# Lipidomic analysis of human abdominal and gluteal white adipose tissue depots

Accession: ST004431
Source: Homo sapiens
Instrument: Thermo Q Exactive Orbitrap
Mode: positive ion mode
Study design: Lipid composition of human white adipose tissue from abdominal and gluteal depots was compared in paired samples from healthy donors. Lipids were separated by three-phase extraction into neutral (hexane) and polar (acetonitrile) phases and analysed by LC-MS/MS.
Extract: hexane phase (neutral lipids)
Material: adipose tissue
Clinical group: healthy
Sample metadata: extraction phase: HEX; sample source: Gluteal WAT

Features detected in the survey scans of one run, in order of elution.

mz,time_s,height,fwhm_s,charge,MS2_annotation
834.8387,1199,4.1e6,16,1,
834.6904,1199,3.5e6,13,-,
834.7563,1201,6.6e8,16,1,TG 49:2; C52H96O6 [M+NH4]+
839.7110,1201,1.8e7,16,1,
891.7413,1201,7.9e6,16,1,
535.4731,1201,2.2e6,21,1,
896.7711,1204,8.3e7,13,1,TG 54:6; C57H98O6 [M+NH4]+
901.7268,1204,2.2e6,16,1,C57H98NaO6+
860.7717,1207,7.1e8,16,1,TG 51:3; C54H98O6 [M+NH4]+
865.7265,1207,2.0e7,13,1,
881.6999,1207,2.7e6,13,1,
563.5038,1207,2.2e6,16,1,
808.7406,1209,3.2e8,13,1,
950.8177,1209,1.7e8,16,1,TG 58:7; C61H104O6 [M+NH4]+
912.8022,1209,2.7e7,18,1,TG 55:5; C58H102O6 [M+NH4]+
936.8021,1209,1.2e7,16,1,TG 57:7; C60H102O6 [M+NH4]+
813.6955,1209,1.1e7,10,1,
976.8323,1209,5.7e6,18,1,TG 60:8; C63H106O6 [M+NH4]+
955.7732,1209,4.6e6,16,1,C61H104NaO6+
929.7572,1212,2.1e7,16,1,C59H102O6 [M+Na]+
945.7326,1212,3.2e6,10,1,
880.7783,1212,2.8e6,8,-,
391.2849,1212,2.1e6,29,-,
924.8024,1214,7.3e8,16,1,TG 56:6; C59H102O6 [M+NH4]+
925.7091,1214,3.3e6,13,-,
925.9016,1214,3.2e6,13,-,
925.8833,1214,2.0e6,10,-,
782.7244,1217,3.1e7,10,1,TG 45:0; C48H92O6 [M+NH4]+
939.8179,1217,2.4e6,24,1,
879.7412,1220,4.1e7,16,1,
874.9022,1220,7.7e6,13,1,
895.7162,1220,4.7e6,16,1,
874.9272,1220,3.5e6,10,-,
857.7629,1220,3.1e6,13,-,
874.7879,1222,3.2e9,13,1,
575.5045,1222,1.7e7,24,1,
603.5361,1222,5.8e6,21,1,C39H71O4+
900.8021,1227,1.7e9,16,1,
905.7563,1227,1.2e7,16,1,
901.9246,1227,2.7e6,11,-,
900.7090,1230,1.1e7,11,1,
549.4889,1230,1.0e7,29,-,C35H66O5 [M+H-H2O]+
854.7284,1230,7.6e6,13,1,
901.7308,1230,6.3e6,11,-,
848.8810,1230,4.3e6,32,-,
883.7712,1230,2.5e6,11,-,
848.7723,1233,1.9e9,13,1,TG 50:2; C53H98O6 [M+NH4]+
901.8791,1233,4.0e6,18,-,
874.8760,1241,1.7e7,21,1,
874.8583,1241,8.6e6,18,-,
601.5202,1241,6.2e6,26,1,C39H69O4+
874.6477,1241,3.1e6,18,-,
822.7563,1243,8.6e8,18,1,TG 48:1; C51H96O6 [M+NH4]+
577.5202,1243,7.7e6,26,1,
875.7193,1243,7.0e6,21,-,
550.4923,1243,4.4e6,29,-,
874.9267,1243,2.4e6,21,-,
879.7414,1246,1.9e7,34,1,
827.7109,1246,9.0e6,26,1,C51H96O6 [M+Na]+
869.7020,1249,2.4e6,18,1,
976.8337,1249,2.0e6,29,1,TG 60:8; C63H106O6 [M+NH4]+
853.7271,1251,1.8e7,21,1,C53H98O6 [M+Na]+
938.8166,1251,3.4e6,21,-,TG 57:6; C60H104O6 [M+NH4]+
856.7766,1251,2.4e6,21,-,
796.7405,1254,3.5e8,16,1,TG 46:0; C49H94O6 [M+NH4]+
523.4731,1254,8.1e6,24,1,C33H64O5 [M+H-H2O]+
551.5048,1254,5.2e6,21,1,C35H67O4+
888.8024,1256,4.3e8,29,1,TG 53:3; C56H102O6 [M+NH4]+
952.8329,1256,5.7e7,31,1,TG 58:6; C61H106O6 [M+NH4]+
801.6955,1256,6.8e6,16,1,C49H94NaO6+
796.8180,1256,2.4e6,10,-,
889.8964,1256,1.9e6,21,-,
950.8177,1259,4.4e7,13,1,
834.7554,1259,1.1e7,16,1,TG 49:2; C52H96O6 [M+NH4]+
886.7865,1259,7.9e6,24,1,TG 53:4; C56H100O6 [M+NH4]+
912.8014,1259,6.1e6,21,1,TG 55:5; C58H102O6 [M+NH4]+
914.8175,1262,6.0e7,24,1,TG 55:4; C58H104O6 [M+NH4]+
806.7614,1262,2.6e6,24,1,C51H96O5 [M+NH4]+
906.7934,1262,2.3e6,10,-,
862.7874,1264,1.1e9,13,1,TG 51:2; C54H100O6 [M+NH4]+
926.8179,1264,2.3e8,16,1,TG 56:5; C59H104O6 [M+NH4]+
931.7731,1264,5.8e6,16,1,C59H104O6 [M+Na]+
589.5201,1264,2.4e6,24,1,C38H69O4+
810.7562,1267,7.5e7,13,1,
867.7421,1267,2.9e7,16,1,
860.7716,1267,1.5e7,13,1,TG 51:3; C54H98O6 [M+NH4]+
978.8487,1267,6.4e6,24,1,TG 60:7; C63H108O6 [M+NH4]+
563.5044,1267,5.3e6,21,1,C36H68O5 [M+H-H2O]+
832.7777,1267,3.0e6,18,1,C53H98O5 [M+NH4]+
883.7166,1267,2.9e6,16,1,
815.7114,1267,2.0e6,13,1,
808.7397,1269,5.7e6,13,1,
780.7451,1269,2.3e6,16,1,C49H94O5 [M+NH4]+
934.8224,1269,2.3e6,16,1,
924.8018,1272,2.9e7,13,1,TG 56:6; C59H102O6 [M+NH4]+
891.8125,1272,2.1e7,29,1,
893.7573,1272,1.4e7,13,1,C56H102NaO6+
917.8304,1272,3.6e6,26,-,
846.7562,1272,3.2e6,34,-,TG 50:3; C53H96O6 [M+NH4]+
537.4890,1272,3.1e6,16,1,C34H65O4+
836.7721,1275,7.4e8,13,1,TG 49:1; C52H98O6 [M+NH4]+
841.7271,1275,2.2e7,13,1,C52H98O6 [M+Na]+
940.8337,1275,1.1e7,13,1,TG 57:5; C60H106O6 [M+NH4]+
857.7019,1275,1.9e6,8,1,
923.7510,1277,3.3e6,18,1,C57H104KO6+
975.7575,1277,2.3e6,8,-,
907.7725,1280,3.9e7,18,1,C57H104NaO6+
902.8191,1283,3.2e9,16,1,TG 54:3; C57H104O6 [M+NH4]+
603.5358,1283,2.0e7,24,1,C39H71O4+
903.7007,1283,3.8e6,16,-,
928.8322,1285,1.1e8,16,1,TG 56:4; C59H106O6 [M+NH4]+
902.9126,1285,2.3e7,18,1,
902.8916,1285,1.8e7,18,-,
902.9392,1285,8.9e6,10,-,
885.7977,1285,3.4e6,13,-,C57H104O6 [M+H]+
859.7758,1293,3.2e6,11,1,C55H102O6 [M+H]+
876.6635,1293,3.0e6,24,-,
876.8035,1296,2.9e9,19,1,TG 52:2; C55H102O6 [M+NH4]+
876.7148,1298,1.9e7,19,1,
876.7324,1298,1.4e7,16,1,
877.6403,1298,2.1e6,16,1,
903.7273,1304,2.8e6,13,-,
910.8214,1304,2.3e6,16,1,
850.7879,1309,1.8e9,18,1,
577.5201,1309,2.1e7,32,1,C37H69O4+
858.7918,1309,4.4e6,26,1,
855.7422,1312,2.4e7,24,1,
850.6547,1312,2.3e6,16,-,
549.4890,1312,2.2e6,21,1,C35H66O5 [M+H-H2O]+
888.8013,1314,1.4e7,21,1,TG 53:3; C56H102O6 [M+NH4]+
907.7729,1314,7.2e6,39,-,C57H104NaO6+
897.7302,1314,2.4e6,21,-,
871.7162,1314,2.3e6,21,1,
806.7609,1314,2.3e6,18,1,C51H96O5 [M+NH4]+
881.7572,1317,2.4e7,42,1,C55H102O6 [M+Na]+
884.8066,1317,4.9e6,13,1,
579.5355,1317,2.2e6,16,1,
575.5041,1317,2.1e6,18,1,C37H68O5 [M+H-H2O]+
832.7769,1320,5.2e6,16,1,C53H102NO5+
824.7722,1322,6.8e8,13,1,
551.5045,1322,1.2e7,29,1,C35H67O4+
834.7925,1322,1.0e7,29,1,C53H100O5 [M+NH4]+
942.8481,1322,5.6e6,39,-,TG 57:4; C60H108O6 [M+NH4]+
523.4734,1322,2.8e6,16,-,C33H64O5 [M+H-H2O]+
978.8498,1322,2.3e6,16,1,TG 60:7; C63H108O6 [M+NH4]+
862.7869,1325,5.7e7,16,1,TG 51:2; C54H100O6 [M+NH4]+
829.7270,1325,1.8e7,16,1,
914.8174,1325,4.2e6,21,1,TG 55:4; C58H104O6 [M+NH4]+
954.8490,1327,3.6e7,16,1,TG 58:5; C61H108O6 [M+NH4]+
591.5359,1327,3.4e6,24,1,C38H72O5 [M+H-H2O]+
890.8181,1330,6.7e8,16,1,TG 53:2; C56H104O6 [M+NH4]+
895.7729,1330,2.2e7,16,1,C56H104O6 [M+Na]+
860.8085,1330,8.9e6,16,1,
911.7481,1330,2.0e6,16,1,C56H104KO6+
838.7875,1333,1.1e8,13,1,TG 49:0; C52H100O6 [M+NH4]+
916.8334,1333,9.9e7,31,1,TG 55:3; C58H106O6 [M+NH4]+
874.7868,1333,1.0e7,45,1,
848.7718,1333,7.1e6,47,1,TG 50:2; C53H98O6 [M+NH4]+
943.8526,1333,3.8e6,39,-,
921.7884,1333,3.4e6,18,1,
846.7933,1333,2.8e6,10,1,C54H104NO5+
808.7772,1335,1.4e7,13,1,C51H98O5 [M+NH4]+
952.8328,1335,6.0e6,10,1,C61H106O6 [M+NH4]+
980.8636,1335,5.0e6,29,1,TG 60:6; C63H110O6 [M+NH4]+
843.7435,1335,4.5e6,13,1,
822.7553,1335,3.2e6,45,-,TG 48:1; C51H96O6 [M+NH4]+
846.7570,1335,2.4e6,42,-,TG 50:3; C53H96O6 [M+NH4]+
820.7403,1335,1.9e6,58,-,TG 48:2; C51H94O6 [M+NH4]+
864.8031,1338,4.7e8,16,1,TG 51:1; C54H102O6 [M+NH4]+
869.7579,1338,2.0e7,13,1,C54H102O6 [M+Na]+
836.7711,1338,1.9e7,10,1,TG 49:1; C52H98O6 [M+NH4]+
565.5206,1338,2.2e6,16,1,C36H69O4+
930.7739,1340,5.9e6,16,1,
864.8905,1340,2.5e6,16,1,
930.8497,1343,1.1e9,16,1,
935.8034,1343,3.7e7,16,1,
1003.7941,1343,3.0e6,16,1,
956.8640,1346,7.9e7,16,1,TG 58:4; C61H110O6 [M+NH4]+
982.8784,1346,6.1e6,16,1,TG 60:5; C63H112O6 [M+NH4]+
951.7777,1346,3.7e6,16,1,
961.8219,1346,2.9e6,16,1,
782.7597,1346,2.5e6,13,1,C49H96O5 [M+NH4]+
886.8255,1348,6.5e6,13,1,
631.5675,1348,2.9e6,21,1,C41H75O4+
912.8361,1348,2.9e6,13,-,
977.7785,1354,3.8e6,24,1,
904.7624,1356,2.2e7,16,1,
904.8352,1359,2.7e9,16,1,TG 54:2; C57H106O6 [M+NH4]+
909.7881,1359,5.0e7,24,1,C57H106O6 [M+Na]+
605.5517,1359,1.1e7,29,1,C39H73O4+
603.5361,1359,7.6e6,16,1,C39H71O4+
925.7614,1359,4.9e6,24,1,C57H106KO6+
887.8074,1359,3.7e6,10,-,C57H106O6 [M+H]+
905.6902,1359,2.3e6,16,-,
905.9109,1362,8.5e6,18,-,
904.9560,1362,5.8e6,18,1,
904.9814,1362,2.4e6,18,1,
860.8092,1364,1.3e7,13,1,
889.8430,1367,3.4e6,37,-,
878.8196,1372,2.1e9,18,1,TG 52:1; C55H104O6 [M+NH4]+
